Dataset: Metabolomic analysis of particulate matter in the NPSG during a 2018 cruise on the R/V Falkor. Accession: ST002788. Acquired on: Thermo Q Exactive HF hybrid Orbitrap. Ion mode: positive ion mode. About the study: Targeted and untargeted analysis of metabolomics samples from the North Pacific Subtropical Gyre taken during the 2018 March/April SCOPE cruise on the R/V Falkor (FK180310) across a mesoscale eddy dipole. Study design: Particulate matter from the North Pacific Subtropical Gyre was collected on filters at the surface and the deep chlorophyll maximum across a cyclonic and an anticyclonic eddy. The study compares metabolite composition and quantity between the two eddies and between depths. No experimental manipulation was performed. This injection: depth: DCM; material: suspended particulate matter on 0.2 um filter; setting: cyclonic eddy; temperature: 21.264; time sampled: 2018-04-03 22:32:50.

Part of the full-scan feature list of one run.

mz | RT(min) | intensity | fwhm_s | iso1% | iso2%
103.087 | 11.69 | 3.0e5 | 9 | - | -
96.958 | 11.69 | 2.9e5 | 4 | - | -
89.071 | 11.69 | 2.8e5 | 4 | - | -
69.045 | 11.69 | 2.3e5 | 14 | - | -
100.087 | 11.69 | 1.9e5 | 4 | - | -
116.107 | 11.69 | 1.9e5 | 210 | - | -
127.087 | 11.69 | 1.8e5 | 4 | - | -
115.087 | 11.69 | 1.8e5 | 5 | - | -
140.082 | 11.69 | 1.8e5 | 4 | - | -
113.071 | 11.69 | 1.7e5 | 5 | - | -
90.092 | 11.69 | 1.4e5 | 63 | - | -
131.082 | 11.69 | 1.2e5 | 5 | - | -
105.044 | 11.69 | 1.2e5 | 9 | - | -
101.108 | 11.69 | 1.2e5 | 5 | - | -
138.055 | 11.69 | 1.1e5 | 5 | - | -
116.118 | 11.69 | 9.2e4 | 15 | - | -
86.072 | 11.69 | 8.9e4 | 21 | - | -
179.997 | 11.69 | 8.7e4 | 16 | - | -
199.133 | 11.69 | 8.3e4 | 131 | - | -
127.098 | 11.69 | 8.3e4 | 5 | - | -
88.051 | 11.69 | 7.4e4 | 6 | - | -
152.047 | 11.69 | 7.1e4 | 162 | - | -
172.133 | 11.69 | 6.5e4 | 108 | - | -
139.087 | 11.69 | 6.2e4 | 18 | - | -
152.082 | 11.69 | 5.9e4 | 50 | - | -
267.977 | 11.69 | 5.4e4 | 59 | - | -
84.045 | 11.69 | 5.1e4 | 38 | - | -
325.201 | 11.69 | 4.7e4 | 21 | - | -
202.108 | 11.69 | 4.5e4 | 25 | - | -
158.165 | 11.69 | 4.5e4 | 15 | - | -
295.190 | 11.70 | 4.4e4 | 11 | - | -
152.036 | 11.72 | 6.5e4 | 122 | - | -
332.170 | 11.72 | 5.6e4 | 81 | - | -
98.069 | 11.72 | 5.1e4 | 76 | - | -
153.102 | 11.72 | 4.6e4 | 30 | - | -
283.283 | 11.72 | 4.3e4 | 17 | - | -
157.980 | 11.73 | 8.9e4 | 197 | - | -
418.243 | 11.73 | 4.7e4 | 49 | - | -
280.176 | 11.73 | 4.5e4 | 42 | - | -
179.143 | 11.73 | 4.2e4 | 57 | - | -
408.259 | 11.73 | 4.1e4 | 17 | - | -
101.026 | 11.75 | 9.4e4 | 206 | - | -
436.254 | 11.75 | 6.1e4 | 88 | - | -
350.181 | 11.75 | 5.0e4 | 78 | - | -
144.052 | 11.75 | 4.1e4 | 6 | - | -
376.196 | 11.76 | 4.0e4 | 8 | - | -
95.049 | 11.78 | 7.3e4 | 5 | - | -
272.186 | 11.78 | 4.7e4 | 28 | - | -
434.238 | 11.78 | 4.0e4 | 16 | - | -
219.989 | 11.80 | 1.6e5 | 4 | - | -
193.122 | 11.80 | 1.4e5 | 470 | - | -
255.123 | 11.80 | 9.4e4 | 134 | - | -
346.222 | 11.80 | 7.3e4 | 87 | - | -
304.212 | 11.80 | 4.5e4 | 75 | - | -
253.965 | 11.81 | 7.6e4 | 105 | - | -
406.243 | 11.81 | 5.7e4 | 84 | - | -
227.212 | 11.81 | 4.7e4 | 8 | - | -
414.981 | 11.81 | 4.3e4 | 5 | - | -
286.165 | 11.81 | 4.3e4 | 18 | - | -
274.201 | 11.81 | 4.1e4 | 7 | - | -
207.138 | 11.81 | 4.0e4 | 19 | - | -
95.546 | 11.83 | 4.4e4 | 6 | - | -
127.112 | 11.83 | 4.4e4 | 5 | - | -
275.149 | 11.83 | 4.0e4 | 11 | - | -
337.205 | 11.83 | 4.0e4 | 16 | - | -
287.149 | 11.86 | 4.2e4 | 10 | - | -
98.995 | 11.87 | 6.5e4 | 201 | - | -
117.102 | 11.87 | 4.1e4 | 25 | - | -
159.117 | 11.89 | 4.2e4 | 15 | - | -
216.123 | 11.92 | 4.4e4 | 16 | - | -
113.096 | 11.92 | 4.4e4 | 54 | - | -
105.954 | 11.92 | 4.1e4 | 6 | - | -
184.105 | 11.92 | 4.1e4 | 6 | - | -
390.248 | 11.92 | 4.0e4 | 12 | - | -
246.134 | 11.93 | 5.4e4 | 93 | - | -
175.112 | 11.93 | 5.0e4 | 42 | - | -
366.212 | 11.93 | 4.9e4 | 83 | - | -
115.557 | 11.93 | 4.7e4 | 15 | - | -
149.132 | 11.93 | 4.7e4 | 95 | - | -
346.186 | 11.93 | 4.3e4 | 16 | - | -
261.134 | 11.93 | 4.2e4 | 5 | - | -
153.127 | 11.93 | 4.1e4 | 34 | - | -
254.999 | 11.93 | 4.1e4 | 30 | - | -
93.022 | 11.93 | 3.8e4 | 6 | - | -
94.547 | 11.95 | 2.7e5 | 34 | - | -
332.207 | 11.95 | 7.9e4 | 208 | - | -
259.118 | 11.95 | 4.0e4 | 17 | - | -
207.102 | 11.96 | 5.5e4 | 18 | - | -
106.065 | 11.96 | 4.8e4 | 18 | - | -
299.185 | 11.96 | 4.1e4 | 27 | - | -
496.918 | 11.96 | 3.9e4 | 12 | - | -
173.117 | 11.96 | 3.9e4 | 30 | - | -
238.988 | 11.99 | 9.2e4 | 110 | - | -
147.984 | 11.99 | 8.9e4 | 444 | - | -
95.049 | 11.99 | 6.6e4 | 13 | - | -
325.201 | 11.99 | 4.6e4 | 13 | - | -
111.067 | 11.99 | 4.1e4 | 7 | - | -
167.143 | 11.99 | 3.9e4 | 18 | - | -
112.084 | 12.01 | 6.0e4 | 36 | - | -
95.546 | 12.01 | 4.4e4 | 22 | - | -
